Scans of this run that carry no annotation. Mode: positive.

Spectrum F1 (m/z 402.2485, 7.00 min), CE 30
74.0961 ... 28
88.1120 ... 100
102.1275 ... 37
113.0706 ... 26
225.9043 ... 32
328.2400 ... 29

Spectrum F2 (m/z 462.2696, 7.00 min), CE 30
88.1119 ... 100
102.1282 ... 51
104.0699 ... 39
112.9382 ... 44

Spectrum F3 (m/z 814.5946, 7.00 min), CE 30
86.0963 ... 3
125.0000 ... 3
184.0519 ... 3
184.0731 ... 100
185.0763 ... 3

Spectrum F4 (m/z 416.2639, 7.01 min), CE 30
52.4761 ... 38
56.6578 ... 30
78.2073 ... 31
88.1120 ... 100
102.1275 ... 45
108.4245 ... 33
192.4767 ... 33
262.0950 ... 31

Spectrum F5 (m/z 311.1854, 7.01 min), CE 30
109.1008 ... 100
116.0494 ... 87
190.7835 ... 88
247.8979 ... 98
250.1561 ... 88

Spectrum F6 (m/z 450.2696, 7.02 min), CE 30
52.8810 ... 32
72.2970 ... 36
88.1120 ... 100
88.8809 ... 37
158.2348 ... 33
204.6454 ... 43
312.5160 ... 43

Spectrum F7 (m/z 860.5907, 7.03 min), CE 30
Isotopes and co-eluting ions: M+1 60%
124.9995 ... 4
184.0523 ... 4
184.0731 ... 100
324.2086 ... 3
802.5448 ... 5

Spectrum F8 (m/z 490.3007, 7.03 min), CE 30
59.0602 ... 43
59.9770 ... 31
74.0968 ... 37
88.1120 ... 100
97.0643 ... 37
99.0103 ... 32
133.8378 ... 32
305.0847 ... 33
435.2873 ... 35

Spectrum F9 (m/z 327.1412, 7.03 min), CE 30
59.0605 ... 97
59.4910 ... 95
129.7638 ... 91
224.3201 ... 100
233.0179 ... 91

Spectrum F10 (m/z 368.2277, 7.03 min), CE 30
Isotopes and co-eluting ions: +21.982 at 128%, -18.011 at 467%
121.9324 ... 97
175.1579 ... 100
210.2682 ... 90

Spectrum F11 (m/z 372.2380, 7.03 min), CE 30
74.0961 ... 27
88.1120 ... 100
126.9180 ... 30
243.8018 ... 25
315.3423 ... 27

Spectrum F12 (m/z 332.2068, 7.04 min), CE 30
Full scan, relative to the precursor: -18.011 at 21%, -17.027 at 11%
65.1715 ... 60
75.3755 ... 53
82.4388 ... 58
122.7490 ... 55
140.8479 ... 53
157.9218 ... 53
169.0866 ... 100
185.4692 ... 61

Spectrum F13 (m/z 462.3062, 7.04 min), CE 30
59.0605 ... 71
84.0813 ... 51
88.1120 ... 100
97.0645 ... 62
99.0433 ... 54
102.9926 ... 54

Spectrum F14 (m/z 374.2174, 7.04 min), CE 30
55.0513 ... 37
74.0966 ... 58
88.1121 ... 100
199.9709 ... 39

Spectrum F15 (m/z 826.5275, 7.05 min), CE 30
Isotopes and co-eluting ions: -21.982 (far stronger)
125.0006 ... 2
146.9817 ... 22
184.0522 ... 4
184.0731 ... 100
185.0762 ... 2
641.4564 ... 4
642.4593 ... 13
643.4609 ... 34
767.4594 ... 5

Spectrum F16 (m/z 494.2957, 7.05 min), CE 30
113.9159 ... 100
128.9093 ... 86
151.8398 ... 82
232.8399 ... 71
241.7863 ... 89
257.0896 ... 84
338.2873 ... 76
388.4775 ... 91

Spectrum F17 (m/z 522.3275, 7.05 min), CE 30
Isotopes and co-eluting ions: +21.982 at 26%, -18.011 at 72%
83.3566 ... 88
88.1121 ... 100
88.6068 ... 82
130.0251 ... 86
473.3822 ... 96

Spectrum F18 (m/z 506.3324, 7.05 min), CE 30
88.1119 ... 100
117.8728 ... 34
213.2563 ... 37
345.8500 ... 37

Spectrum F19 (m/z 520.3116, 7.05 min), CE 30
56.7074 ... 45
88.1119 ... 100
95.1496 ... 48
360.3523 ... 49
503.9258 ... 49

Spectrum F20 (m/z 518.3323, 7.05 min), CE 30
59.0606 ... 63
68.1124 ... 60
88.1121 ... 100
94.1881 ... 61
242.5216 ... 62

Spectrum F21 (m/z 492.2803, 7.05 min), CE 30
88.1118 ... 81
102.1275 ... 100
174.8938 ... 58
184.9194 ... 60
317.9847 ... 54

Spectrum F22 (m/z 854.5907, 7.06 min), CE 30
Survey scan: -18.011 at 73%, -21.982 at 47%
184.0730 ... 100
185.0772 ... 6
719.0471 ... 5
754.3007 ... 6

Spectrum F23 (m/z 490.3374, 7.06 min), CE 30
59.0604 ... 48
88.1119 ... 100
274.9588 ... 34
423.0151 ... 40

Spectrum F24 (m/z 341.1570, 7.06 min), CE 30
73.8318 ... 87
101.1887 ... 100
105.3108 ... 96

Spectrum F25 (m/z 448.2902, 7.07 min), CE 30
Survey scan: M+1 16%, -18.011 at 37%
88.1118 ... 100
111.8832 ... 18
169.0871 ... 18
345.9301 ... 19

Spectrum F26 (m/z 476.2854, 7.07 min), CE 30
88.1116 ... 100
97.0635 ... 72
153.9089 ... 73
415.3475 ... 66
457.2038 ... 70

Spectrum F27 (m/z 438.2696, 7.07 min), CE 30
89.0593 ... 96
170.9904 ... 67
210.0187 ... 74
239.1500 ... 100
294.7863 ... 66

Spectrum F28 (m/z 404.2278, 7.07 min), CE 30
51.9953 ... 35
66.4718 ... 43
74.9866 ... 42
88.1120 ... 100
138.2250 ... 40
244.4793 ... 37

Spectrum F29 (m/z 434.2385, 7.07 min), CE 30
59.0604 ... 48
74.0962 ... 64
88.1119 ... 100
424.7136 ... 42
432.6653 ... 44

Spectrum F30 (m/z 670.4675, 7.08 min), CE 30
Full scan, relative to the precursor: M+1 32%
71.2305 ... 40
94.8289 ... 35
119.0855 ... 100
144.0794 ... 37
199.6401 ... 42
203.7937 ... 33

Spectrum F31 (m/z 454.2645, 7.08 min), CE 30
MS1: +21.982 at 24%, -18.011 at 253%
57.8491 ... 96
87.9855 ... 94
95.6701 ... 86
95.7342 ... 100
99.1500 ... 88
102.4816 ... 96
114.0849 ... 96
287.5163 ... 90

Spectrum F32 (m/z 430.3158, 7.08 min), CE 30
72.8821 ... 36
74.0965 ... 35
88.1119 ... 100
131.1464 ... 33
270.8497 ... 30
372.0047 ... 31

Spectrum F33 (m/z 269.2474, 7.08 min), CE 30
71.9430 ... 73
81.0688 ... 100
161.1068 ... 70
233.0605 ... 75

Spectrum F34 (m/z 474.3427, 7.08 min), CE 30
54.0135 ... 40
59.0601 ... 58
88.1117 ... 100
295.8943 ... 37

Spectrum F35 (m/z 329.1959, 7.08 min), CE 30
59.0605 ... 99
76.4515 ... 99
94.4122 ... 85
178.3542 ... 84
183.0610 ... 100

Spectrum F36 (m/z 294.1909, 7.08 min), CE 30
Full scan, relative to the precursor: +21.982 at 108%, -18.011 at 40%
81.5124 ... 95
104.3383 ... 88
266.3737 ... 94
269.0066 ... 100

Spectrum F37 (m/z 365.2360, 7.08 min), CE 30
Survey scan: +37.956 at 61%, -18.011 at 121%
59.0603 ... 100
258.8101 ... 79
269.9901 ... 86

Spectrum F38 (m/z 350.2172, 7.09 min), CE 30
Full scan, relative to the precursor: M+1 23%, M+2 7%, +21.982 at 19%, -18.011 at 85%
52.4101 ... 91
56.7326 ... 87
95.5074 ... 84
179.3522 ... 100

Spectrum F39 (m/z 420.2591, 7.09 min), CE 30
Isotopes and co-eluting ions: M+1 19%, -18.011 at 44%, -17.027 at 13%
59.0605 ... 100
63.7417 ... 78
78.1691 ... 97
99.0437 ... 93
114.5010 ... 79
129.1946 ... 76
145.3584 ... 83
161.0055 ... 86

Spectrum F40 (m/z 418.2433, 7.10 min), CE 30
51.4539 ... 52
54.1167 ... 56
88.1120 ... 100
135.0783 ... 50
216.8957 ... 52

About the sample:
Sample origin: Caenorhabditis elegans
MS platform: Thermo Orbitrap ID-X Tribrid
Medium: NGM plates with OP50, 51 mM NaCl
Material: whole worms (day 1 adults)
Genotype: osm-8(dr170) mutant
Time: day 1 adult
Method: positive mode lipidomics, C18
Sample: sample source: C.Elegans tissue
Title: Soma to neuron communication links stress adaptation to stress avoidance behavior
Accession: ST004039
